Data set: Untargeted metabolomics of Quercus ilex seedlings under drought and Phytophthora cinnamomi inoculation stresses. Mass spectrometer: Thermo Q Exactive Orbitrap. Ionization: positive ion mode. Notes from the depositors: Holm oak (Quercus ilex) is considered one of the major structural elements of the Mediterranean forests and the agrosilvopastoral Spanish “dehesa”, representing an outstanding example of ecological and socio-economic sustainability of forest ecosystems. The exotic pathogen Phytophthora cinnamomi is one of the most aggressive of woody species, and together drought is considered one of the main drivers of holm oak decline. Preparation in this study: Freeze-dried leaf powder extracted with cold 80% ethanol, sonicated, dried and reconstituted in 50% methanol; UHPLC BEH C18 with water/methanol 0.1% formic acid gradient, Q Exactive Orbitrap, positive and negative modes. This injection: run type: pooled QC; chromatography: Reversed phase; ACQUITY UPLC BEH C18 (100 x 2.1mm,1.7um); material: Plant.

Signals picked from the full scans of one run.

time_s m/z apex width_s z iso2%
1 134.996 1.6e6 2 - -
2 114.971 1.4e6 22 - -
5 136.021 1.7e6 25 - -
9 134.996 1.9e6 8 - -
14 134.996 1.9e6 2 - -
16 118.086 5.8e6 23 - -
16 130.159 2.1e6 25 - -
17 146.081 5.8e6 23 1 -
19 127.039 3.0e6 23 - -
19 134.996 2.0e6 6 - -
21 113.964 6.3e6 23 - -
21 159.969 9.8e6 22 - -
21 104.963 9.8e6 22 - -
21 184.985 4.2e6 3 1 41
21 118.942 3.8e6 23 - -
21 127.979 3.2e6 23 - -
21 90.948 2.2e6 23 - -
21 182.985 2.1e6 23 - -
21 131.974 1.7e6 23 - -
22 173.984 6.2e6 22 1 49
22 118.979 4.7e6 22 - -
22 136.953 4.2e6 22 - -
22 161.969 3.6e6 3 - -
22 216.919 2.0e6 22 - -
22 116.972 1.7e6 4 - -
22 163.965 1.5e6 3 - -
22 108.958 1.4e6 22 - -
22 164.984 1.0e7 10 - -
22 181.987 8.6e6 23 - -
22 191.972 6.9e6 3 - -
22 196.003 5.1e6 23 - -
22 167.971 4.1e6 23 - -
22 122.974 3.7e6 22 - -
22 136.989 3.3e6 19 - -
22 205.987 2.2e6 3 - -
22 230.935 1.9e6 22 - -
22 145.990 1.8e6 23 - -
22 178.963 1.6e6 22 - -
22 243.943 1.3e6 4 - -
22 172.992 1.9e6 23 - -
